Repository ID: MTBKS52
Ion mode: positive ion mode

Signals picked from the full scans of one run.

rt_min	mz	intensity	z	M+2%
6.93	158.001	3.3e1	-	-
6.94	141.965	4.0e1	-	-
6.94	186.953	3.7e1	-	-
6.96	130.970	6.4e1	-	-
6.96	177.050	1.5e1	-	-
6.98	169.978	1.4e1	-	-
6.98	141.962	4.5e1	-	-
6.99	115.970	1.8e1	-	-
7.00	491.112	2.9e1	-	-
7.00	809.181	1.8e1	-	-
7.04	130.968	5.3e1	-	-
7.04	111.988	1.9e1	-	-
7.06	839.181	2.2e1	-	-
7.07	426.001	3.1e1	-	-
7.07	429.974	2.7e1	-	-
7.09	141.958	3.2e1	-	-
7.12	186.951	3.0e1	-	-
7.15	360.257	5.8e1	-	-
7.15	177.125	7.1e1	-	-
7.15	311.210	7.1e1	-	-
7.15	374.271	6.9e1	-	-
7.15	604.392	2.7e1	-	-
7.15	712.148	2.1e1	-	-
7.15	475.317	1.9e1	-	-
7.16	346.242	6.8e1	-	-
7.16	603.380	6.8e1	-	-
7.16	680.385	6.3e1	-	-
7.16	159.118	6.3e1	-	-
7.16	307.075	5.4e1	1	-
7.16	585.373	5.0e1	-	-
7.16	1092.419	5.0e1	-	-
7.16	709.321	4.9e1	-	-
7.16	506.318	4.7e1	-	-
7.16	717.320	3.9e1	-	-
7.16	706.317	3.1e1	-	-
7.16	265.200	2.1e1	-	-
7.16	283.100	1.4e1	-	-
7.17	682.361	8.1e1	1	-
7.17	133.101	4.3e1	-	-
7.17	387.127	3.4e1	-	-
7.17	719.324	2.6e1	-	-
7.17	167.142	2.6e1	-	-
7.17	595.248	1.6e1	-	-
7.20	557.122	6.0e1	-	-
7.20	102.021	1.7e1	-	-
7.23	186.956	4.2e1	-	-
7.23	115.972	1.4e1	-	-
7.24	158.006	2.7e1	-	-
7.25	661.237	3.2e1	-	-
7.25	111.990	2.2e1	-	-
7.27	659.092	4.3e1	-	-
7.27	112.964	1.6e1	-	-
7.28	659.081	4.2e1	-	-
7.30	110.021	2.6e1	-	-
7.30	660.099	1.5e1	-	-
7.31	331.060	3.4e1	-	-
7.31	549.101	2.0e1	-	-
7.31	169.978	1.7e1	-	-
7.36	158.003	3.6e1	-	-
7.36	130.014	2.0e1	-	-
7.37	154.986	1.4e1	-	-
7.39	186.956	3.9e1	-	-
7.39	112.020	3.6e1	-	-
7.39	111.984	2.2e1	-	-
7.41	130.970	6.1e1	-	-
7.41	145.936	1.6e1	-	-
7.42	396.199	3.9e1	-	-
7.42	432.087	2.1e1	-	-
7.42	433.089	2.1e1	-	-
7.42	127.045	1.8e1	-	-
7.42	127.043	1.9e1	-	-
7.46	112.018	4.5e1	-	-
7.47	186.953	4.2e1	-	-
7.47	102.020	2.0e1	-	-
7.48	154.985	1.9e1	-	-
7.48	128.956	4.9e1	-	-
7.49	158.000	3.1e1	-	-
7.51	141.961	3.5e1	-	-
7.51	251.118	2.4e1	-	-
7.52	110.019	1.5e1	-	-
7.53	211.130	3.7e1	-	-
7.53	147.118	7.2e1	1	-
7.53	285.059	3.0e1	-	-
7.53	294.116	2.2e1	-	-
7.54	100.514	1.9e1	-	-
7.54	115.968	1.5e1	-	-
7.57	613.258	2.6e1	-	-
7.58	843.168	2.2e1	-	-
7.59	696.335	3.2e1	-	-
7.59	151.114	2.8e1	-	-
7.59	102.017	1.6e1	-	-
7.59	177.126	7.9e1	-	-
7.59	348.259	6.5e1	-	-
7.59	267.057	5.4e1	-	-
7.59	376.285	5.3e1	-	-
7.59	508.337	4.2e1	-	-
7.59	167.144	3.8e1	-	-
7.59	1101.465	2.1e1	-	-
7.60	159.117	8.1e1	-	-
7.60	684.418	5.4e1	-	-
7.60	1097.456	5.3e1	1	-
7.60	607.412	5.3e1	-	-
7.60	625.426	5.3e1	-	-
7.60	135.118	4.7e1	-	-
7.60	712.340	4.7e1	-	-
7.60	133.100	4.1e1	-	-
7.60	259.200	3.8e1	-	-
7.60	151.110	3.2e1	-	-
7.60	661.438	2.3e1	-	-
7.60	589.401	2.2e1	-	-
7.60	161.130	1.9e1	-	-
7.61	720.345	5.7e1	-	-
7.61	362.273	5.5e1	-	-
7.61	369.177	4.7e1	-	-
7.61	596.253	4.6e1	-	-
7.61	107.090	2.0e1	-	-
7.64	323.069	2.1e1	-	-
7.65	158.000	2.5e1	-	-
7.66	598.276	4.6e1	-	-
7.67	673.231	1.7e1	-	-
7.68	452.191	3.8e1	-	-
7.70	237.138	7.6e1	-	-
7.70	749.251	4.9e1	-	-
7.70	452.200	4.8e1	-	-
7.70	720.305	2.3e1	-	-
7.70	481.217	2.3e1	-	-
7.70	239.059	2.1e1	-	-
7.70	488.195	1.9e1	-	-
7.70	119.089	7.7e1	-	-
7.70	133.104	5.6e1	-	-
7.70	135.121	5.0e1	-	-
7.70	486.208	4.4e1	-	-
7.70	198.157	3.7e1	-	-
7.70	105.074	3.7e1	-	-
7.71	137.135	6.0e1	1	-
7.71	121.107	3.8e1	-	-
7.71	107.089	1.7e1	-	-
7.71	1462.511	1.7e1	-	-
7.71	718.294	1.6e1	-	-
7.71	141.093	1.6e1	-	-
7.75	130.009	2.1e1	-	-
7.76	171.993	1.6e1	-	-
7.77	112.020	3.2e1	-	-
7.78	111.988	2.3e1	-	-
7.80	128.955	4.8e1	-	-
7.80	161.136	2.0e1	-	-
7.85	130.971	5.2e1	-	-
7.86	853.141	2.9e1	-	-
7.86	100.512	1.6e1	-	-
7.86	112.963	1.6e1	-	-
7.86	111.990	2.2e1	-	-
7.89	102.015	1.4e1	-	-
7.90	158.003	3.2e1	-	-
7.90	110.022	2.3e1	-	-
7.93	139.986	1.6e1	-	-
7.94	112.021	3.9e1	-	-
7.94	154.985	1.8e1	-	-
7.94	566.263	1.6e1	-	-
7.95	186.955	4.9e1	-	-
7.97	275.196	2.0e1	-	-
7.98	102.020	1.6e1	-	-
8.01	115.967	1.8e1	-	-
8.02	169.976	2.0e1	-	-
8.02	158.002	3.2e1	-	-
8.02	115.972	2.0e1	-	-
8.06	143.958	1.4e1	-	-
8.08	112.019	3.8e1	-	-
8.08	885.162	2.1e1	-	-
8.09	128.954	6.1e1	-	-
8.09	557.124	4.9e1	-	-
8.10	110.024	2.8e1	-	-
8.12	113.968	6.1e1	-	-
8.13	141.963	4.3e1	-	-
8.13	112.961	1.5e1	-	-
8.13	130.968	5.4e1	-	-
8.14	159.965	1.5e1	-	-
8.15	149.023	2.8e1	-	-
8.15	139.991	1.9e1	-	-
8.15	111.525	1.5e1	-	-
8.17	158.004	3.8e1	-	-
8.18	100.515	1.6e1	-	-
8.19	145.933	1.5e1	-	-
8.19	112.021	3.3e1	-	-
8.19	169.979	1.6e1	-	-
8.20	130.970	5.9e1	-	-
8.20	569.135	2.0e1	-	-
8.21	111.987	2.1e1	-	-
8.21	115.970	1.7e1	-	-
8.24	100.510	1.8e1	-	-
8.27	110.023	2.5e1	-	-
8.32	102.019	1.9e1	-	-
8.33	186.955	4.9e1	-	-
8.34	159.968	1.6e1	-	-
8.34	467.257	1.5e1	-	-
8.38	111.984	2.2e1	-	-
8.38	295.218	1.4e1	-	-
8.39	128.955	5.0e1	-	-
8.42	115.971	1.8e1	-	-
8.42	154.997	1.7e1	-	-
8.44	169.977	1.8e1	-	-
